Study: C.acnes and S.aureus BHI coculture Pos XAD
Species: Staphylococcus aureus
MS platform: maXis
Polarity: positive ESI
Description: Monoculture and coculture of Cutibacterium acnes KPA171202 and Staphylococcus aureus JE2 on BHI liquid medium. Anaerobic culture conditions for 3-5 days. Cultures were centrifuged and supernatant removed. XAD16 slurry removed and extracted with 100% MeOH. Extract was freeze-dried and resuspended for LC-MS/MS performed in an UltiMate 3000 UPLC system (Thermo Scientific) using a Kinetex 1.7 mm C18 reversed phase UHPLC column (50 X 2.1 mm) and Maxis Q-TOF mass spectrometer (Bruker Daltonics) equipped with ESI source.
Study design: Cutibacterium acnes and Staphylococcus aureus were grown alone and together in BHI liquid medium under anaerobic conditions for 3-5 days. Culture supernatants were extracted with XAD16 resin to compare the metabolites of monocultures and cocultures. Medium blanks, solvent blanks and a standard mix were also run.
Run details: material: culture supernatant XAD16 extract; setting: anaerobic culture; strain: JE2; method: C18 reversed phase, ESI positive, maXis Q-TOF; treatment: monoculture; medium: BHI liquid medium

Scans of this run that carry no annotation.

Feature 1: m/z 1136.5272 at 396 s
strong (>30%): 397.211 610.321 825.438 923.409 924.424 1136.527
medium (5-30%): 230.112 245.118 284.124 342.208 369.208 398.210 496.273 497.228 527.212 544.268 611.324 625.320 626.312 640.292 709.391 710.384 807.410 826.441 838.427 1038.548 1039.559 1134.519

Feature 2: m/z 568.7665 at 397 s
strong (>30%): 186.124 201.123 284.123 397.207
medium (5-30%): 127.087 141.102 155.083 169.097 187.128 214.119 229.118 256.133 266.151 285.128 300.155 312.153 330.164 369.212 398.212 429.237 468.277 496.278
weak (<5%): 202.126 229.154 299.103 370.220 428.142 497.278

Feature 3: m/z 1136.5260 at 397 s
strong (>30%): 397.209 825.434 923.408 924.416 1136.530
medium (5-30%): 284.125 330.165 398.208 428.151 468.280 496.280 497.268 527.211 610.322 611.318 625.322 626.320 640.300 694.340 709.386 710.395 826.435 827.434 838.422 839.430 925.408 1038.543 1133.490

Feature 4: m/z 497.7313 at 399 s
strong (>30%): 116.073 464.282
medium (5-30%): 126.023 136.076 161.133 175.149 177.128 185.057 189.161 201.163 208.065 211.143 215.181 231.061 233.129 244.092 248.087 261.119 262.111 276.136 279.131 288.125 321.260 331.125 339.266 359.120 465.281 478.198

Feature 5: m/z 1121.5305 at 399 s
strong (>30%): 1121.526
medium (5-30%): 204.091 215.148 244.129 245.112 344.188 365.220 376.184 397.206 440.254 531.278 584.326 594.322 595.329 622.024 926.494 1104.521 1105.508
weak (<5%): 135.084 183.150 229.149 303.123 338.225 356.160 443.221 504.278 544.226 591.261

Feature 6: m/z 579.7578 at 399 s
strong (>30%): 186.125
medium (5-30%): 127.089 141.102 169.098 187.129 201.123 214.118 229.156 245.111 284.123 312.151 337.172 369.202 397.207
weak (<5%): 116.072 120.084 148.007 155.079 171.076 215.119 215.149 226.129 244.130 251.154 268.122 339.216 360.156 538.251

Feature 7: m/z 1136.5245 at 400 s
strong (>30%): 397.209 496.277 825.437 923.413 924.415 1136.525
medium (5-30%): 284.124 369.216 398.215 428.144 497.243 497.274 527.211 593.298 610.320 611.323 625.321 626.321 640.297 709.387 710.390 826.437 827.447 838.436 925.426 1038.551 1039.557 1040.549

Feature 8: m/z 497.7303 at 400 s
strong (>30%): 464.281
medium (5-30%): 116.073 120.081 126.023 133.103 136.076 175.150 185.057 189.163 201.163 208.064 215.180 233.168 244.095 248.091 262.108 288.123 300.128 302.144 316.151 321.262 339.266 340.271 359.118 382.202 443.158 461.172 465.281

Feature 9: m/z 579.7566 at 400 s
strong (>30%): 186.124
medium (5-30%): 141.104 169.098 187.129 201.124 214.118 215.139 230.112 244.125 284.129 312.153 369.207 397.207 538.250
weak (<5%): 173.129 203.099 208.104 211.150 223.110 227.142 245.119 300.153 320.155 326.209 337.171 398.211 430.234 486.259

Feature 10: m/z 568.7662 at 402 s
strong (>30%): 186.124 201.123 284.124 397.207
medium (5-30%): 127.088 141.103 155.082 169.098 187.127 214.119 256.130 266.150 285.127 300.155 312.153 330.166 369.213 398.210 429.234 468.277 496.276
weak (<5%): 202.126 229.118 299.099 313.161 370.216 428.142 497.282

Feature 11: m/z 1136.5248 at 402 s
strong (>30%): 496.275 825.436 923.415 924.420 1136.528
medium (5-30%): 284.123 369.210 397.207 398.212 428.139 468.279 497.239 527.207 582.320 610.318 611.316 625.316 640.295 709.389 710.392 807.423 826.440 827.440 838.438 839.431 925.421 1038.543 1039.548

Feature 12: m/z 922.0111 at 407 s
strong (>30%): 922.009
medium (5-30%): 215.145 229.144 244.130 245.119 257.087 274.093 284.128 308.194 324.093 344.180 423.155 440.257 544.262 794.212 920.413
weak (<5%): 147.082 185.086 186.081 209.032 248.124 292.112 302.178 357.178 411.186 428.226 464.258 464.284

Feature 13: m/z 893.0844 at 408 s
strong (>30%): 204.087 230.114 274.092 292.102 383.230
medium (5-30%): 121.031 154.062 186.077 197.046 203.102 205.096 229.156 244.128 245.113 256.088 257.081 326.206 344.183 380.084 384.232 394.150 400.204 495.179 504.272 594.314 838.441 874.437 890.443

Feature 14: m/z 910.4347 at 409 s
strong (>30%): 910.435
medium (5-30%): 229.156 405.209 797.353
weak (<5%): 147.079 148.063 183.148 197.126 199.109 212.148 213.088 215.140 227.103 230.109 244.128 245.127 284.125 292.106 331.159 344.174 359.163 383.233 427.139 544.270 635.308 649.323 798.359 799.358

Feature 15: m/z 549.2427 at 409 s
strong (>30%): 229.154 241.084
medium (5-30%): 101.073 116.075 132.105 133.062 136.078 183.113 183.151 195.077 213.089 223.073 227.067 230.112 230.160 240.101 244.090 258.107 303.098 355.124 356.115 360.166 369.139 372.150 373.139 403.135 501.197 547.228

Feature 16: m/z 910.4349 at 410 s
strong (>30%): 910.429
medium (5-30%): 229.155 797.351
weak (<5%): 152.055 155.083 197.130 215.130 230.108 244.131 245.119 274.088 275.084 292.098 300.110 339.261 357.182 383.232 384.231 385.241 405.210 406.219 414.121 450.189 455.273 464.280 486.278 649.353 798.341

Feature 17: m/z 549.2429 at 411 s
strong (>30%): 229.154 241.080 369.138
medium (5-30%): 101.073 167.077 183.147 195.076 213.089 214.094 216.098 223.068 229.123 230.116 230.157 240.101 244.094 258.107 259.100 327.125 351.130 355.130 356.113 370.144 372.138 373.133 374.136 420.147 501.192

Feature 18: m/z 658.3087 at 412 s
strong (>30%): 245.113 267.137
medium (5-30%): 120.082 215.137 230.116 246.116
weak (<5%): 102.057 128.111 167.089 173.093 177.108 183.155 184.068 211.141 227.107 229.151 244.130 245.076 263.148 268.129 303.189 312.165 326.210 342.177 349.170 414.193 509.246 556.260

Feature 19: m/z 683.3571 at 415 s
strong (>30%): 230.114
medium (5-30%): 213.088 231.117 355.188 622.025
weak (<5%): 133.060 232.120 244.127 245.133 327.195 329.180 623.043

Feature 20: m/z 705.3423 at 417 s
strong (>30%): 688.320 705.342
medium (5-30%): 170.058 211.143 229.153 230.113 351.145 355.190 375.233 447.223 448.226 464.244 465.253 544.258 591.297 592.294 592.326 616.337 617.326 688.263 689.316
weak (<5%): 147.074 244.133 304.192 311.106 326.208 350.204 379.132

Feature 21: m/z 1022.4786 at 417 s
strong (>30%): 496.277 595.349 924.503 1022.479
medium (5-30%): 231.115 245.110 284.118 312.159 355.196 369.206 383.198 397.203 478.268 497.276 522.282 542.304 544.268 583.327 596.343 625.319 705.331 724.389 725.384 825.428 826.443 827.433 923.413 925.492

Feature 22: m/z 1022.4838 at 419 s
strong (>30%): 496.275 924.508 1022.485
medium (5-30%): 169.133 211.142 227.107 229.151 230.111 244.139 245.111 284.127 300.156 344.187 383.196 384.191 397.206 398.220 430.228 468.275 486.263 497.278 545.261 567.345 595.342 596.344 682.389 724.412 925.509

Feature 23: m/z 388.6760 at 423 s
strong (>30%): 136.077 197.129 203.104
medium (5-30%): 119.051 137.080 141.069 159.079 185.091 187.076 204.106 223.145 225.124 233.128 261.123 340.154 348.153 366.173
weak (<5%): 120.082 152.103 186.097 188.071 188.103 215.147 226.123 230.108 285.183 350.129 384.187

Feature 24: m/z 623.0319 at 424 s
strong (>30%): 477.988 540.005 558.017 623.032
medium (5-30%): 289.942 331.952 333.954 351.958 353.955 393.970 413.976 415.970 455.988 457.985 475.993 478.987 541.005
weak (<5%): 248.981 290.928 291.939 309.951 329.960 349.968 373.962 391.972 395.966 559.018 602.025

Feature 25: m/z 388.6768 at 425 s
strong (>30%): 136.077 197.129 203.104
medium (5-30%): 159.075 185.091 198.131 204.108 225.125 294.145 340.147 366.165 383.194
weak (<5%): 106.050 116.065 129.072 137.075 149.028 183.110 187.073 188.145 207.116 211.147 223.148 226.138 233.130 279.115 284.124 350.138

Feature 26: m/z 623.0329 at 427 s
strong (>30%): 477.989 540.007 623.032
medium (5-30%): 289.942 331.956 351.960 393.970 395.964 413.976 415.973 455.988 475.994 541.009 558.017
weak (<5%): 247.931 287.950 290.929 333.945 353.957 416.960 457.986 478.986 559.019

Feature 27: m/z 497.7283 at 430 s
strong (>30%): 464.284
medium (5-30%): 116.072 126.022 161.136 175.150 185.131 189.127 201.164 208.065 215.180 229.155 229.194 262.108 276.128 288.129 302.142 321.257 339.266 356.189 465.286
weak (<5%): 149.134 177.125 189.165 203.144 233.130 243.175 257.189 368.183

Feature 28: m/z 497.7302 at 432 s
strong (>30%): 464.281
medium (5-30%): 116.071 126.022 133.103 161.133 175.151 177.127 201.162 208.065 215.181 243.177 257.191 288.128 302.142 314.139 321.253 339.266 354.170 465.287
weak (<5%): 107.090 147.120 149.132 189.166 217.158 229.197 244.091 262.110 316.162

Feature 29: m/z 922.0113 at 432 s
strong (>30%): 922.010
medium (5-30%): 212.102 229.161 245.112 439.234 544.259 798.307
weak (<5%): 122.101 184.107 244.126 260.125 331.166 355.157 374.141 378.180 379.188 389.227 407.176 486.274 522.191 524.214 532.262 576.322 583.311 678.224 680.163 821.282 919.413

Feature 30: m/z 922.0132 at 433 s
strong (>30%): 922.013
medium (5-30%): 136.073 152.060 167.088 187.109 203.067 211.137 212.104 226.126 229.150 230.117 233.151 234.107 244.127 261.123 263.098 272.162 302.177 338.204 344.174 345.199 459.159 472.283 504.280 544.267 545.264 565.246 584.327

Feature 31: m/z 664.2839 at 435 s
strong (>30%): 136.077 203.104
medium (5-30%): 113.072 115.084 123.115 137.085 146.062 166.090 169.114 170.059 171.082 185.094 203.076 211.146 215.150 229.152 230.108 231.055 236.093 244.140 245.126 278.165 279.129 299.123 342.155 396.195 427.265 544.265

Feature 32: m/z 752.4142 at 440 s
strong (>30%): 244.128 315.207
medium (5-30%): 129.100 147.078 187.113 189.091 203.094 215.135 227.106 229.119 229.156 230.113 231.072 287.212 316.199 359.144 397.198 412.259 440.248 474.037 474.171 475.168 511.323 512.324 544.269 622.024 653.354 749.351

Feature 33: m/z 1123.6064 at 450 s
strong (>30%): 295.169 344.179 345.185 392.218 472.238 539.286 540.285 583.323 652.373 653.376
medium (5-30%): 229.112 296.171 314.194 342.183 393.215 454.224 473.239 486.263 487.263 511.293 541.285 544.273 584.324 622.024 654.384 670.396 780.432 781.424

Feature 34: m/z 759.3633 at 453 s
strong (>30%): 229.154 437.193
medium (5-30%): 148.060 170.060 181.135 187.105 198.135 199.110 211.143 217.134 227.105 230.113 230.163 231.093 245.130 253.083 312.137 344.182 356.153 360.193 404.194 411.175 438.193 455.203 465.284 485.244 545.261 565.245

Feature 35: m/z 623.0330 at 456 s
strong (>30%): 477.989 540.007 558.016 623.032
medium (5-30%): 289.943 290.931 331.955 351.958 393.971 413.979 415.970 455.986 457.983 475.996 478.993 541.009
weak (<5%): 291.939 352.945 353.956 373.960 395.969

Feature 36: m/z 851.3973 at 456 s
strong (>30%): 437.193
medium (5-30%): 215.131 229.159 263.145 438.194 544.270
weak (<5%): 181.095 187.114 211.146 212.099 229.048 230.110 240.172 244.129 245.117 336.146 360.191 362.132 370.015 373.178 436.196 439.210 451.122 486.265 522.310 560.289 638.296 713.244

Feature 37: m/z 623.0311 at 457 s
strong (>30%): 477.990 540.006 558.015 623.031
medium (5-30%): 269.936 289.944 291.938 331.952 351.960 353.958 393.970 413.974 415.972 455.984 457.981 475.994 478.990 541.011
weak (<5%): 125.993 248.980 287.944 311.949 333.952 354.945 371.965 395.968 411.980 559.016

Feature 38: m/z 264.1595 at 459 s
strong (>30%): 120.083
medium (5-30%): 103.055 107.047 121.084 146.066 166.088 171.068 188.070 222.100
weak (<5%): 172.069

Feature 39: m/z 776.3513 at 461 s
strong (>30%): 203.103 383.193 411.183
medium (5-30%): 136.076 147.074 159.078 197.131 204.105 205.091 225.122 229.153 230.107 231.106 256.114 260.127 261.124 268.164 340.151 365.198 366.165 384.189 412.189 413.184 544.268 545.261 546.248 547.266 774.348

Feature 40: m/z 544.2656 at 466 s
strong (>30%): 544.268
medium (5-30%): 120.081 136.076 141.101 211.113 279.130 311.160 343.156 454.191 455.200
weak (<5%): 102.056 173.094 173.132 197.128 206.091 212.111 228.100 229.148 233.130 235.106 241.137 244.096 260.097 263.128 341.179 374.207 436.171 538.245

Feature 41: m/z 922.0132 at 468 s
strong (>30%): 544.265 922.019
medium (5-30%): 140.065 147.076 172.106 183.147 229.159 234.943 244.132 260.120 261.123 316.158 326.206 343.177 345.185 367.097 378.196 420.124 439.283 513.253 545.275 587.542 658.304 670.334 678.163 789.994 905.324 920.479

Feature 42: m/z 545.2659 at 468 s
strong (>30%): 116.075 229.153 454.195 545.271
medium (5-30%): 133.058 136.076 141.106 162.941 170.059 198.084 198.122 211.107 211.143 215.140 230.109 235.045 236.109 244.095 259.086 261.123 262.140 279.135 302.140 324.127 343.117 376.187 431.205 494.008

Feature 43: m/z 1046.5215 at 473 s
strong (>30%): 1046.520
medium (5-30%): 201.124 229.154 233.136 243.134 244.131 274.088 276.121 344.167 344.192 544.277 545.271 546.213 547.272
weak (<5%): 102.101 215.076 246.131 268.091 317.132 337.227 385.160 430.152 440.245 522.297 533.243 639.229 850.438 1043.533

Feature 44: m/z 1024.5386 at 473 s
strong (>30%): 245.112 295.164 314.188 392.218 511.292 523.290 539.288 583.318 652.377
medium (5-30%): 203.109 296.168 342.188 355.159 356.153 373.180 393.220 455.264 472.295 486.266 504.192 504.277 512.294 522.289 540.285 544.267 584.327 653.369 780.444

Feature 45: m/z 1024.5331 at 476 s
strong (>30%): 245.115 295.166 373.173 392.215 539.288 540.289 583.319 652.373
medium (5-30%): 229.157 230.107 296.168 314.185 342.175 355.160 356.147 374.175 393.222 455.270 486.273 511.288 512.295 522.278 523.281 544.267 584.320 653.374 654.386 780.429

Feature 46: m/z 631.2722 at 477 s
strong (>30%): 229.099
medium (5-30%): 130.067 183.094 184.076 229.154 230.103 231.106 241.081 255.147 258.109 276.117
weak (<5%): 126.025 170.057 173.100 183.150 185.075 185.110 211.146 212.095 232.133 240.097 259.109 283.139 293.134 304.069 417.178 438.158 465.278

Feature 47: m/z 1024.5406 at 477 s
strong (>30%): 245.113 295.166 392.216 511.297 522.287 539.284 540.291 544.265 583.323 652.375 653.379
medium (5-30%): 148.064 246.117 275.095 296.166 314.184 342.178 355.166 373.174 393.224 455.270 486.273 504.273 512.296 523.297 541.301 584.320 780.426

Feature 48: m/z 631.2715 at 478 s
strong (>30%): 184.077 229.098
medium (5-30%): 130.053 130.066 147.078 183.093 183.147 188.073 229.155 230.102 241.081 255.149 257.089 258.105 276.115 283.142 464.284 485.204
weak (<5%): 129.068 197.115 199.113 211.140 231.107 240.100 245.074 265.129 328.175 486.203

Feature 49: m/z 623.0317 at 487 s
strong (>30%): 477.989 540.006 558.016 623.032
medium (5-30%): 287.947 289.945 291.939 331.954 333.951 351.962 353.955 393.971 413.979 415.973 455.989 475.993 541.012 559.022
weak (<5%): 125.992 309.949 311.950 329.956 349.964 352.945 373.965 457.983 478.980 494.000

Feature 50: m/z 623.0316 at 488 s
strong (>30%): 477.988 540.007 558.017 623.032
medium (5-30%): 287.949 289.940 329.959 331.954 351.957 353.955 393.970 395.969 413.977 415.974 455.988 457.985 475.995 478.980 541.009
weak (<5%): 290.931 291.940 309.951 333.946 349.964 352.945 373.969 476.998

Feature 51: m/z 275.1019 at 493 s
strong (>30%): 184.076 202.088
medium (5-30%): 118.063 129.076 144.143 147.050 155.075 156.082 159.090 170.064 183.089 194.060 203.084 212.071 258.078
weak (<5%): 132.081 166.066 168.082 169.087 188.081 198.053 256.265
